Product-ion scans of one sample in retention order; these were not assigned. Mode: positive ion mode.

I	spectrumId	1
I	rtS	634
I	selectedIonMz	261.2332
# M/Z,abundance
102.921,100
104.014,94
150.118,94
180.950,79
235.083,90
259.124,100

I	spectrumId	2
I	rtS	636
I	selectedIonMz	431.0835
# M/Z,abundance
147.168,5
158.962,18
176.122,6
184.884,5
193.866,5
195.073,7
226.951,100
227.955,7
251.898,6
252.871,4
294.936,8
311.296,5
314.297,7
320.865,5
345.154,7
362.933,3
391.288,6
393.081,5
414.823,7
427.692,5
428.234,12
428.281,6
428.310,5
428.413,5
429.272,6
429.311,10
429.368,14
429.414,5

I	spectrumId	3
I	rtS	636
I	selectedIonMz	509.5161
# M/Z,abundance
134.996,34
158.965,56
211.005,34
226.949,81
238.903,50
243.278,42
254.284,46
257.295,33
278.899,44
284.298,35
285.252,41
289.797,34
303.214,43
306.894,100
320.868,45
329.253,36
371.160,37
372.161,39
373.695,42
377.134,58
388.330,41
403.713,39
427.055,34
442.318,40
442.864,93
443.293,36
454.787,38
475.293,45
492.191,40
494.547,52
506.343,45
506.437,42
506.560,51
507.334,87
507.820,84

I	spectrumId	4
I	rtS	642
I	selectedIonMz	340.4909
# M/Z,abundance
109.064,82
154.160,80
184.885,82
218.858,89
265.252,78
301.183,78
301.978,82
337.097,78
337.945,100
338.339,71

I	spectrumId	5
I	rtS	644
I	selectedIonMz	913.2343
# M/Z,abundance
161.022,9
226.950,15
231.004,7
242.921,10
265.956,7
271.088,9
316.910,7
336.806,7
352.901,10
362.929,7
370.168,7
439.167,16
461.423,8
494.566,100
495.568,58
496.571,31
505.823,7
540.884,8
567.357,8
627.393,9
629.378,7
630.412,9
681.364,7
703.486,7
733.470,8
782.797,7
801.592,7
802.623,8
816.466,8
838.688,7
842.559,8
843.547,9
909.646,12
910.705,7
911.531,10
911.659,22

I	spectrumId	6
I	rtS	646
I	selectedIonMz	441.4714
# M/Z,abundance
90.972,24
139.070,22
158.965,23
189.017,32
222.971,25
226.950,45
234.006,22
239.937,23
241.035,21
299.196,24
306.893,23
308.878,21
315.151,22
316.144,23
325.661,25
329.804,23
331.092,22
353.173,22
364.701,25
371.160,44
372.041,21
375.183,21
399.247,20
413.004,32
413.182,24
426.288,21
438.268,18
438.499,69
439.222,25
439.507,100

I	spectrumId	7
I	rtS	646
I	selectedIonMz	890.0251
# M/Z,abundance
95.085,31
226.948,100
242.074,32
296.124,30
336.155,41
377.279,30
378.296,29
390.232,49
430.906,37
445.863,31
449.279,36
461.284,36
466.410,31
467.542,43
479.369,33
502.358,33
503.381,39
531.375,37
533.387,42
549.372,29
571.472,32
573.377,44
574.379,54
575.438,31
603.486,32
615.415,64
643.457,53
661.465,55
662.471,47
673.469,41
674.500,40
690.497,40
769.558,61
770.561,31
787.560,67
816.588,29

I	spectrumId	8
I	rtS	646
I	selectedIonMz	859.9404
# M/Z,abundance
52.068,9
146.115,7
200.944,7
216.986,8
226.951,11
270.986,7
301.072,6
305.142,8
313.281,6
352.119,6
371.166,6
389.835,6
437.491,6
441.297,100
442.296,29
443.300,14
446.885,7
454.281,7
466.535,6
494.593,6
495.569,9
504.069,7
531.033,6
583.250,9
592.820,7
651.862,7
699.562,6
719.860,6
722.595,6
781.619,8
816.543,6
821.537,7
846.650,6
855.713,7
857.702,7
858.118,8

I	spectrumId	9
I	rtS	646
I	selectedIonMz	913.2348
# M/Z,abundance
145.070,7
158.960,6
200.947,6
201.927,6
226.951,14
229.080,6
240.294,6
252.873,6
299.155,7
306.893,6
313.278,6
347.022,6
352.201,6
365.202,6
371.834,7
441.297,6
476.190,6
494.563,100
495.403,6
495.570,35
496.571,24
497.567,8
498.273,6
503.180,6
527.718,7
573.733,6
575.928,6
584.248,6
643.204,8
670.822,7
677.295,6
714.817,7
729.786,7
747.399,6
909.651,8
911.693,6

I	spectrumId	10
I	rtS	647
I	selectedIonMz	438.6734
# M/Z,abundance
186.218,69
253.865,83
322.909,76
346.807,100
351.126,76
371.161,53
372.156,62
378.250,69
386.366,90
398.245,69

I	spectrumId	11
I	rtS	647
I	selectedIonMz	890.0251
# M/Z,abundance
216.916,17
226.949,100
249.188,17
265.926,17
295.118,17
313.264,20
324.151,17
379.225,31
407.242,19
417.229,21
419.219,22
430.920,18
441.291,25
461.246,24
461.363,21
466.531,21
467.537,67
491.330,26
501.355,51
505.342,27
534.370,25
560.358,41
561.370,19
587.391,22
608.412,18
616.429,18
644.451,22
661.463,62
662.462,35
663.470,24
673.466,32
674.475,18
769.554,35
771.566,19
788.581,24
829.754,19

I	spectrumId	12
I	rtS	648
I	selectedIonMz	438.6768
# M/Z,abundance
140.975,82
254.284,64
265.174,85
302.170,71
321.871,62
322.859,100
357.137,80
371.162,75
371.819,65
375.191,67
389.702,73
401.181,67
436.306,65
436.360,51
436.476,71
436.509,87

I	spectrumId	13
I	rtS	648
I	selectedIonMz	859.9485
# M/Z,abundance
185.123,16
198.975,15
215.036,15
242.933,15
247.210,16
285.120,15
286.991,17
314.992,14
320.865,14
379.346,16
391.861,12
438.525,13
439.500,13
439.533,12
441.298,100
442.299,65
442.358,15
459.312,14
460.306,13
466.551,13
467.554,12
470.325,12
482.332,15
487.222,12
495.567,12
508.591,12
508.946,12
513.787,19
556.847,15
583.256,20
592.279,14
609.267,33
638.333,13
639.415,16
729.550,14
789.461,13

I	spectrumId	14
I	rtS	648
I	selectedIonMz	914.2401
# M/Z,abundance
138.028,10
214.129,8
220.181,9
226.948,19
229.092,11
259.171,10
285.026,9
302.209,9
352.803,10
355.154,9
362.931,9
389.914,8
430.923,9
430.956,13
441.295,12
491.377,8
491.876,8
494.566,100
495.567,46
496.571,25
497.372,8
522.581,10
551.270,10
566.910,9
579.259,8
632.290,9
634.844,9
646.863,9
660.446,9
703.415,9
717.384,8
724.517,10
731.438,10
775.468,9
877.480,9
912.734,11

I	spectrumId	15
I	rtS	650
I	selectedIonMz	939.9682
# M/Z,abundance
158.963,26
199.106,26
224.979,24
226.952,100
227.952,26
338.919,24
362.924,51
374.976,22
391.231,23
404.908,28
431.903,22
448.843,28
465.242,23
498.912,34
522.606,67
523.603,53
540.808,23
561.404,22
566.887,46
575.518,23
577.515,24
584.264,22
605.368,24
633.396,23
666.823,22
702.869,70
721.200,24
734.805,24
743.542,22
839.469,31
859.618,27
861.672,22
868.655,27
872.618,23
935.652,28
936.903,30

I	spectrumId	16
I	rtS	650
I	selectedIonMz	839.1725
# M/Z,abundance
112.051,15
150.018,17
226.222,19
226.950,100
245.087,18
265.008,23
294.934,35
353.264,19
362.928,87
430.903,20
433.219,15
456.251,17
503.979,16
520.503,16
523.380,21
556.854,17
566.887,44
569.196,18
584.260,20
617.513,95
634.891,18
648.580,16
683.305,17
690.853,16
702.863,36
770.765,19
770.872,31
778.524,16
781.508,18
792.450,16
804.883,17
835.519,17
836.643,45
837.504,33
837.580,29
837.629,42

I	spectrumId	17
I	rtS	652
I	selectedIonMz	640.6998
# M/Z,abundance
155.098,34
158.968,46
214.161,34
226.945,81
230.984,37
257.144,35
283.271,60
284.276,46
291.145,42
294.950,38
299.199,41
311.273,35
317.103,38
318.305,34
330.237,53
377.395,54
401.942,36
406.856,34
435.358,39
443.283,34
445.312,39
446.876,38
467.368,35
477.401,43
485.395,38
506.841,38
511.273,39
526.443,39
566.894,36
573.418,38
594.056,35
597.549,40
611.399,41
638.464,100
638.968,42

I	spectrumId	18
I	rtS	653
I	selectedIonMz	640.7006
# M/Z,abundance
109.100,40
136.107,37
142.937,39
214.154,33
226.949,46
272.707,44
283.267,44
310.310,40
317.194,34
319.228,33
330.236,34
336.921,39
362.922,55
376.910,41
401.945,34
429.282,36
430.904,46
433.912,35
467.369,75
472.901,35
498.908,41
521.394,34
566.883,34
567.385,34
595.466,33
633.431,33
635.397,38
636.531,51
636.817,37
637.918,34
637.975,100
638.385,41
638.479,50
638.772,40
638.976,36

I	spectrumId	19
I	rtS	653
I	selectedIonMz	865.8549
# M/Z,abundance
158.964,36
164.915,17
223.135,17
226.954,30
244.920,20
265.963,18
305.137,17
310.107,16
316.280,22
320.861,23
323.090,17
354.376,16
362.923,16
388.859,18
410.470,17
429.270,20
430.918,22
483.834,17
498.901,19
545.470,18
583.249,100
584.253,33
585.245,17
585.448,17
601.307,17
609.267,71
610.269,26
634.868,25
643.513,19
660.816,28
728.790,26
765.290,17
782.561,17
800.689,17
823.393,17
859.274,19

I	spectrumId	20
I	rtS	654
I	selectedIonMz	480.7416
# M/Z,abundance
158.959,18
175.060,18
226.946,14
227.957,18
228.269,19
237.776,19
242.282,18
256.256,16
313.173,21
324.328,19
343.127,17
350.304,19
353.776,20
411.172,20
413.269,18
416.998,23
427.165,23
434.301,17
436.490,19
441.295,100
442.296,18
464.528,14
478.544,25
478.782,26
479.128,13
479.225,25

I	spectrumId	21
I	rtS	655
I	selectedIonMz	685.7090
# M/Z,abundance
185.127,17
226.951,15
245.116,14
262.147,16
284.809,14
285.148,17
288.238,13
299.198,16
339.169,14
339.286,12
344.227,14
359.213,14
362.934,13
411.151,13
428.329,14
446.339,23
447.335,25
456.401,14
462.188,13
474.378,12
550.743,14
610.014,15
619.459,13
621.419,13
628.518,14
641.460,13
649.437,12
657.703,18
660.794,15
664.221,16
667.111,13
682.427,13
682.547,14
683.434,100
683.517,14
683.630,14

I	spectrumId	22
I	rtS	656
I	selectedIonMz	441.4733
# M/Z,abundance
226.947,3
242.286,3
243.118,5
250.112,5
263.992,4
278.910,8
296.884,8
297.230,5
306.896,5
315.150,4
317.152,5
317.656,5
333.979,5
338.277,5
340.377,5
341.921,6
371.159,7
372.167,6
373.231,5
379.345,4
383.285,5
386.166,4
389.167,5
394.899,5
399.267,5
406.205,5
418.990,5
438.500,100
438.783,4
439.190,6
439.227,6
439.505,71

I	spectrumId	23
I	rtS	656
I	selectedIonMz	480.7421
# M/Z,abundance
122.090,28
158.957,22
229.236,26
232.966,26
240.161,23
242.247,29
242.284,21
243.112,26
255.287,24
257.306,22
265.257,21
333.198,25
349.874,25
412.999,22
441.295,100
442.306,38
474.818,25
478.527,28
479.190,24

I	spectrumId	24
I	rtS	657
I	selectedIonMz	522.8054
# M/Z,abundance
121.062,24
158.076,27
158.970,27
182.898,25
184.889,24
226.951,30
232.126,35
252.870,54
254.274,25
263.233,24
268.287,24
270.322,26
271.314,35
298.357,25
299.210,34
303.261,23
318.999,27
320.860,66
385.182,23
388.848,100
404.908,29
417.026,24
417.688,24
436.385,27
441.298,26
442.297,41
445.846,26
455.312,33
456.876,37
464.525,23
481.517,25
495.842,27
504.878,29
519.790,34
520.580,38
520.807,27

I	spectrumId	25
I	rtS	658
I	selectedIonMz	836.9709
# M/Z,abundance
135.116,8
146.117,8
158.969,18
165.087,9
226.951,100
227.946,9
228.966,10
231.003,8
236.150,9
291.890,9
294.865,8
296.867,10
362.929,13
377.237,9
421.242,9
431.113,9
432.167,10
456.838,10
498.912,17
504.370,14
522.371,12
551.422,11
566.892,26
583.186,12
583.262,31
583.397,9
596.534,9
614.380,9
623.186,11
634.880,20
653.423,9
702.863,20
751.393,9
767.492,9
770.863,17
833.584,9

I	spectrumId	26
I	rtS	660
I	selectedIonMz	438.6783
# M/Z,abundance
131.030,78
149.024,100
158.970,85
186.185,60
195.061,77
214.253,68
218.924,68
223.134,73
226.949,68
279.269,67
312.182,67
321.255,73
346.346,72
371.171,100
377.367,93
397.156,60
436.219,58
437.123,58

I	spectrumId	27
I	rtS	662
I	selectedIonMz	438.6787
# M/Z,abundance
107.083,91
143.002,76
187.223,89
195.122,83
202.153,85
214.249,98
215.260,93
232.902,85
242.280,70
300.198,89
371.158,74
373.181,78
436.234,83
436.304,100
436.387,83

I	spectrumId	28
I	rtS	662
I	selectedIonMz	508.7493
# M/Z,abundance
95.091,16
102.108,17
186.082,16
225.079,14
226.257,14
226.953,33
228.132,15
256.263,100
258.917,16
270.313,31
272.258,20
282.284,15
284.293,21
303.264,27
304.273,24
314.793,16
323.159,14
374.897,16
375.938,15
412.211,16
439.148,12
439.290,16
441.299,27
444.799,15
461.420,16
464.545,16
465.515,12
488.262,15
492.550,17
505.327,15
505.511,16
506.335,15
506.566,15

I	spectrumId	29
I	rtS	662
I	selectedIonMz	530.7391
# M/Z,abundance
158.968,52
189.063,30
226.953,100
227.949,25
255.977,26
271.172,30
272.166,20
275.125,19
309.194,21
325.230,25
362.922,20
363.162,20
375.772,23
419.234,21
455.353,25
456.322,26
459.396,20
469.400,25
469.786,23
487.567,24
521.364,21
527.425,19
528.417,21
528.805,24

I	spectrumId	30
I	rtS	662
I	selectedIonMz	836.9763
# M/Z,abundance
158.962,10
162.949,9
175.148,7
216.912,9
226.950,100
228.953,9
235.011,7
236.151,8
236.992,8
252.882,8
313.168,8
339.286,8
352.891,8
360.148,9
362.933,26
417.154,11
430.913,7
440.492,8
464.893,10
503.321,8
504.376,7
522.379,12
522.807,8
566.890,8
583.253,11
592.452,7
618.766,8
620.782,7
634.878,18
677.407,8
702.862,30
703.867,7
704.859,10
738.389,9
762.773,8
770.850,12

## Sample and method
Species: Cyanobacteria
MS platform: maXis
Preparation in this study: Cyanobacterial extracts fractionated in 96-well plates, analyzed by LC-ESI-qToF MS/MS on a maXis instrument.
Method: LC-ESI-qToF MS/MS, maXis
Dataset: Cyanobacteria
MassIVE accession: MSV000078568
